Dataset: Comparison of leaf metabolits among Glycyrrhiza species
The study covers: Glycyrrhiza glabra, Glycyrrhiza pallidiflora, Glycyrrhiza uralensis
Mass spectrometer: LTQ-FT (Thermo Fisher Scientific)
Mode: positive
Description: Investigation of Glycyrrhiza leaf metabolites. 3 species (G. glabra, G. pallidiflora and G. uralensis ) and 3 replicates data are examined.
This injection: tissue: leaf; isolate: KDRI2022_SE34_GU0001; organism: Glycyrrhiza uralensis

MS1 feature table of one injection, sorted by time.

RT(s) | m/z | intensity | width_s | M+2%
2737 | 367.227 | 6.9e5 | 10 | 3
2737 | 378.036 | 1.7e5 | 34 | -
2739 | 399.144 | 3.5e5 | 7 | -
2741 | 399.146 | 2.9e5 | 6 | -
2744 | 235.181 | 1.0e5 | 14 | -
2750 | 451.285 | 1.2e5 | 12 | -
2752 | 376.039 | 1.1e5 | 18 | -
2760 | 235.181 | 1.1e5 | 27 | -
2766 | 378.035 | 1.2e5 | 21 | -
2766 | 376.039 | 1.1e5 | 8 | -
2772 | 451.285 | 1.1e5 | 11 | -
2782 | 775.426 | 1.9e5 | 12 | 8
2782 | 770.470 | 1.0e5 | 11 | 11
2784 | 235.181 | 1.2e5 | 18 | -
2786 | 1124.685 | 1.5e5 | 391 | -
2786 | 235.180 | 1.2e5 | 5 | -
2787 | 759.431 | 4.0e5 | 11 | 12
2787 | 754.475 | 1.6e5 | 9 | 11
2790 | 409.201 | 2.6e5 | 11 | 3
2799 | 1123.681 | 2.2e5 | 276 | -
2802 | 439.176 | 2.3e5 | 10 | 3
2807 | 877.494 | 1.0e5 | 17 | 15
2816 | 861.499 | 2.1e5 | 21 | 15
2816 | 856.544 | 1.2e5 | 21 | 13
2819 | 423.181 | 1.0e5 | 11 | -
2835 | 845.504 | 1.6e5 | 20 | 15
2863 | 747.431 | 1.2e5 | 24 | 8
2866 | 621.272 | 2.3e5 | 35 | 1
2894 | 643.241 | 2.1e5 | 14 | 14
2913 | 845.504 | 1.5e5 | 13 | 15
2934 | 829.510 | 1.6e5 | 12 | 12
2937 | 747.431 | 1.6e5 | 23 | -
2944 | 413.303 | 1.0e5 | 16 | 3
2948 | 742.475 | 1.6e5 | 23 | 8
2973 | 827.493 | 1.1e5 | 15 | 12
2995 | 629.275 | 1.3e5 | 11 | 8
2996 | 607.292 | 4.7e5 | 11 | -
3006 | 308.001 | 1.8e5 | 11 | -
3006 | 309.998 | 1.6e5 | 9 | 34
3011 | 810.419 | 6.0e5 | 41 | -
3011 | 610.286 | 4.2e5 | 89 | -
3011 | 309.999 | 1.5e5 | 12 | -
3011 | 609.258 | 1.4e5 | 84 | 7
3011 | 308.002 | 1.3e5 | 10 | -
3034 | 609.281 | 1.1e6 | 84 | -
3088 | 610.292 | 3.4e5 | 9 | -
3107 | 1101.701 | 1.2e5 | 173 | 23
